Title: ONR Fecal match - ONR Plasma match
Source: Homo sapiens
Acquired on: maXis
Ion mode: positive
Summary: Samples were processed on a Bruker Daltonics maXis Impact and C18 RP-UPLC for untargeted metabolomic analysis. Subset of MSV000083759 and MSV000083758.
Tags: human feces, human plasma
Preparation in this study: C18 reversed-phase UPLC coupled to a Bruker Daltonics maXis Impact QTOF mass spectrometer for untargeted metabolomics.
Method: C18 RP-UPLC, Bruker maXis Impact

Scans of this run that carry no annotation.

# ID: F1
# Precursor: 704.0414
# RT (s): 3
ProductMz | RA
---: | ---:
644.009 | 999
645.012 | 152
602.022 | 147
603.025 | 54

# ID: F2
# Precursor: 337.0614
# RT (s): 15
ProductMz | RA
---: | ---:
337.062 | 999
204.024 | 727
279.056 | 689
132.003 | 557
146.019 | 404
203.077 | 376
178.009 | 278
175.045 | 229
233.051 | 199
138.052 | 146

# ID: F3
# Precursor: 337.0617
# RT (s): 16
ProductMz | RA
---: | ---:
337.061 | 999
279.056 | 903
204.025 | 730
132.003 | 577
146.018 | 481
203.076 | 333
178.008 | 279
175.045 | 232
233.050 | 195
261.047 | 170

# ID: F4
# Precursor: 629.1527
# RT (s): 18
ProductMz | RA
---: | ---:
337.062 | 999
338.064 | 108
315.079 | 103
204.025 | 46

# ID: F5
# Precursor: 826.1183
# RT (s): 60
ProductMz | RA
---: | ---:
622.030 | 999
188.070 | 287
623.032 | 163
205.097 | 150
189.074 | 43

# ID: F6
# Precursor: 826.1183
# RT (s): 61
ProductMz | RA
---: | ---:
622.030 | 999
188.070 | 300
205.096 | 176
623.032 | 151
189.074 | 54

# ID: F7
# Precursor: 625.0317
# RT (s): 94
ProductMz | RA
---: | ---:
622.029 | 999
623.032 | 176
540.006 | 102
477.990 | 42

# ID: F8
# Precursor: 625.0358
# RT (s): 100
ProductMz | RA
---: | ---:
622.028 | 999
623.032 | 171
540.006 | 106
477.990 | 41

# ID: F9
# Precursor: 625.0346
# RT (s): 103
ProductMz | RA
---: | ---:
622.029 | 999
623.032 | 176
540.007 | 108
477.988 | 40

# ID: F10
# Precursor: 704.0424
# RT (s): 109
ProductMz | RA
---: | ---:
644.010 | 999
645.017 | 158
602.024 | 151
685.980 | 51
352.013 | 43

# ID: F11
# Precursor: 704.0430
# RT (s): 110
ProductMz | RA
---: | ---:
644.012 | 999
645.016 | 125
602.017 | 94
622.025 | 46

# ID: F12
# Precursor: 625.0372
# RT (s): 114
ProductMz | RA
---: | ---:
622.029 | 999
623.031 | 168
540.006 | 104

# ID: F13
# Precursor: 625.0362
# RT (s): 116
ProductMz | RA
---: | ---:
622.029 | 999
623.032 | 174
540.006 | 114
477.989 | 45

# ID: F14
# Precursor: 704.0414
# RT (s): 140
ProductMz | RA
---: | ---:
644.010 | 999
645.018 | 179
602.014 | 142
603.025 | 64
685.978 | 56
232.984 | 51

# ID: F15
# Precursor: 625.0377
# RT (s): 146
ProductMz | RA
---: | ---:
622.029 | 999
623.032 | 178
540.007 | 110
477.989 | 43

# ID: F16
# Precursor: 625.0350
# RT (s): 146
ProductMz | RA
---: | ---:
622.029 | 999
623.032 | 169
540.007 | 112
477.990 | 41

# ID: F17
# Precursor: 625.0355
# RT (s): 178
ProductMz | RA
---: | ---:
622.028 | 999
623.031 | 178
540.006 | 109
477.990 | 42

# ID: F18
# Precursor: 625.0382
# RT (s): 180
ProductMz | RA
---: | ---:
622.029 | 999
623.032 | 174
540.006 | 104
477.990 | 40

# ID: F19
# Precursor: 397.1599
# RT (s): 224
ProductMz | RA
---: | ---:
397.160 | 999
361.183 | 62
234.147 | 24

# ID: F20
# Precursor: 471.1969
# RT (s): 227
ProductMz | RA
---: | ---:
471.196 | 999
435.219 | 109
156.076 | 101
353.096 | 60
108.044 | 59
254.105 | 55
218.026 | 48
311.079 | 47
318.070 | 33
157.076 | 29

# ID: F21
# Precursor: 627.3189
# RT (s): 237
ProductMz | RA
---: | ---:
624.034 | 999
627.321 | 544
625.035 | 228
542.012 | 124
479.995 | 61
623.036 | 59
569.315 | 59
415.982 | 56
324.139 | 43

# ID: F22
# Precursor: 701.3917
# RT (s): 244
ProductMz | RA
---: | ---:
701.393 | 999
644.011 | 385

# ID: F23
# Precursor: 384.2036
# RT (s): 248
ProductMz | RA
---: | ---:
384.199 | 999
205.130 | 224
313.208 | 165
331.214 | 159

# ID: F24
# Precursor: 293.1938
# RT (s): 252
ProductMz | RA
---: | ---:
230.106 | 999
212.094 | 901
194.085 | 544
72.081 | 423
248.117 | 414
189.079 | 186
157.052 | 156
231.110 | 108
257.115 | 97
153.056 | 93

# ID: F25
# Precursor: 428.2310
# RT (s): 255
ProductMz | RA
---: | ---:
428.230 | 999
89.060 | 108
425.729 | 108
233.073 | 96
425.225 | 71
426.222 | 68
306.157 | 54

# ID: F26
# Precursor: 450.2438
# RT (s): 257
ProductMz | RA
---: | ---:
450.243 | 999
447.233 | 78
448.240 | 57
133.087 | 46
89.058 | 46
447.739 | 31
426.228 | 30

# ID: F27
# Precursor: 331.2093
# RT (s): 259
ProductMz | RA
---: | ---:
331.209 | 999
255.113 | 100
329.192 | 44
227.117 | 31
227.087 | 27
256.112 | 20
81.073 | 19
211.089 | 19
176.897 | 18

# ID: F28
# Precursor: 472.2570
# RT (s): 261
ProductMz | RA
---: | ---:
472.256 | 999
469.261 | 58
469.742 | 58
177.114 | 48
133.085 | 38
425.221 | 34
233.068 | 29
469.226 | 27
447.236 | 26

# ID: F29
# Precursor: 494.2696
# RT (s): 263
ProductMz | RA
---: | ---:
494.270 | 999
491.260 | 67
491.164 | 65
492.296 | 52
492.163 | 36
491.767 | 33
177.113 | 33
332.223 | 31
464.267 | 23
89.061 | 17

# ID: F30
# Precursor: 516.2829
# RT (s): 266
ProductMz | RA
---: | ---:
516.281 | 999
513.272 | 47
333.059 | 34
166.087 | 27
513.772 | 26

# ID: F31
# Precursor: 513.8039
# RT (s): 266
ProductMz | RA
---: | ---:
133.085 | 999
144.076 | 644
511.314 | 630

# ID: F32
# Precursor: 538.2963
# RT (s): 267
ProductMz | RA
---: | ---:
538.296 | 999
135.079 | 31
535.286 | 25
535.786 | 18
89.059 | 16
209.118 | 15
177.110 | 14
536.297 | 14
133.085 | 13

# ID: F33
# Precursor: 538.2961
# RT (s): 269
ProductMz | RA
---: | ---:
538.295 | 999
221.138 | 35
535.299 | 35
133.083 | 32
535.788 | 30
536.309 | 30

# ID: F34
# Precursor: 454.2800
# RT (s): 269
ProductMz | RA
---: | ---:
454.281 | 999
290.212 | 482
436.266 | 158
291.213 | 121
437.269 | 67
341.235 | 49
288.198 | 32
292.225 | 31
251.086 | 30
308.220 | 28

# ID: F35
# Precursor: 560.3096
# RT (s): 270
ProductMz | RA
---: | ---:
560.310 | 999
387.221 | 38
133.085 | 37
557.302 | 37
558.313 | 17

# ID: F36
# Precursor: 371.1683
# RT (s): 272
ProductMz | RA
---: | ---:
371.167 | 999
297.989 | 112
355.952 | 66
211.065 | 55
250.946 | 55
269.935 | 55
229.921 | 54

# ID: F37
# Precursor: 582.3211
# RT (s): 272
ProductMz | RA
---: | ---:
582.324 | 999
579.318 | 36
580.311 | 23
89.060 | 20
558.021 | 17

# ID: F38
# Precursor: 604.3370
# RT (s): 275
ProductMz | RA
---: | ---:
604.333 | 999
299.141 | 58
133.083 | 51
338.995 | 46
601.319 | 45

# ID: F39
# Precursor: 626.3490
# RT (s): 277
ProductMz | RA
---: | ---:
623.032 | 999
624.033 | 277
541.010 | 104
626.346 | 90
478.991 | 41

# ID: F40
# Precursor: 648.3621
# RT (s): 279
ProductMz | RA
---: | ---:
648.361 | 999
645.354 | 58

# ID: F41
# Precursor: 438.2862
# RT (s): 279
ProductMz | RA
---: | ---:
438.283 | 999
274.216 | 936
275.219 | 241
292.227 | 102
272.200 | 83
246.225 | 73
418.262 | 70
276.219 | 67
436.262 | 61
80.945 | 60

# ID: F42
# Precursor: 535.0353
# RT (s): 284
ProductMz | RA
---: | ---:
302.989 | 999
348.976 | 686
188.073 | 439
301.980 | 237
293.958 | 200
349.981 | 165
347.967 | 141
319.988 | 138
303.990 | 123
535.031 | 119

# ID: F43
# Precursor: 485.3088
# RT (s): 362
ProductMz | RA
---: | ---:
485.307 | 999
483.289 | 93
133.099 | 58
87.979 | 55

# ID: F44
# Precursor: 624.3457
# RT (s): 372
ProductMz | RA
---: | ---:
622.029 | 999
540.006 | 122
255.211 | 75
477.991 | 47

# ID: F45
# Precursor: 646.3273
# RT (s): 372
ProductMz | RA
---: | ---:
469.292 | 999
470.298 | 332
451.281 | 137
646.329 | 106
511.302 | 78
452.284 | 72
471.301 | 64
644.008 | 59
179.068 | 43

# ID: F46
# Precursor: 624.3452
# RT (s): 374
ProductMz | RA
---: | ---:
622.028 | 999
540.005 | 125
477.990 | 48

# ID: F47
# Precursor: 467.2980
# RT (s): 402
ProductMz | RA
---: | ---:
467.297 | 999
465.285 | 199
89.062 | 56
151.074 | 46

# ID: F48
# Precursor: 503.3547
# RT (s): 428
ProductMz | RA
---: | ---:
503.356 | 999
467.292 | 227
468.301 | 62
385.211 | 28

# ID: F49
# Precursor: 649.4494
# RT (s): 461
ProductMz | RA
---: | ---:
649.448 | 999
343.225 | 27

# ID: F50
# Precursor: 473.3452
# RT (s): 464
ProductMz | RA
---: | ---:
473.346 | 999
140.038 | 122
343.222 | 16
97.064 | 16

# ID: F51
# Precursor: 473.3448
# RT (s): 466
ProductMz | RA
---: | ---:
473.343 | 999
140.038 | 208
197.079 | 60
151.073 | 56
82.944 | 51

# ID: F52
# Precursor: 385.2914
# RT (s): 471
ProductMz | RA
---: | ---:
385.294 | 999
297.278 | 115
324.327 | 82
181.047 | 73
109.064 | 56
355.215 | 54
373.217 | 37
325.338 | 32
298.286 | 30

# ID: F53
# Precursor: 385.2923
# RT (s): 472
ProductMz | RA
---: | ---:
385.293 | 999
324.330 | 105
297.279 | 75
153.053 | 46
325.332 | 42
81.070 | 39
181.049 | 32

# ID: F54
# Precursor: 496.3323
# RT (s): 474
ProductMz | RA
---: | ---:
496.329 | 999
493.283 | 139
80.947 | 49
493.809 | 49
494.292 | 42

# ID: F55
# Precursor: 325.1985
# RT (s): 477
ProductMz | RA
---: | ---:
186.221 | 999
325.198 | 767
269.133 | 172
81.070 | 122

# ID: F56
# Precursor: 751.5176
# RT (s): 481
ProductMz | RA
---: | ---:
751.518 | 999
343.215 | 54
425.281 | 52
80.948 | 47

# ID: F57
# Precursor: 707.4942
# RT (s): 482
ProductMz | RA
---: | ---:
707.490 | 999
707.389 | 36

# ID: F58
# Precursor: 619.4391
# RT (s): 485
ProductMz | RA
---: | ---:
540.006 | 999
477.989 | 334
558.017 | 311
393.971 | 202
475.995 | 198
619.440 | 181
455.989 | 179
415.974 | 127
413.978 | 118
331.955 | 106

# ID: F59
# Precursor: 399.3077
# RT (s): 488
ProductMz | RA
---: | ---:
399.307 | 999
311.292 | 141
80.949 | 27
312.297 | 26

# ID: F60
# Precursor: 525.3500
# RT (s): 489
ProductMz | RA
---: | ---:
525.348 | 999
522.598 | 64
523.612 | 47
523.322 | 27
133.087 | 26
494.296 | 24
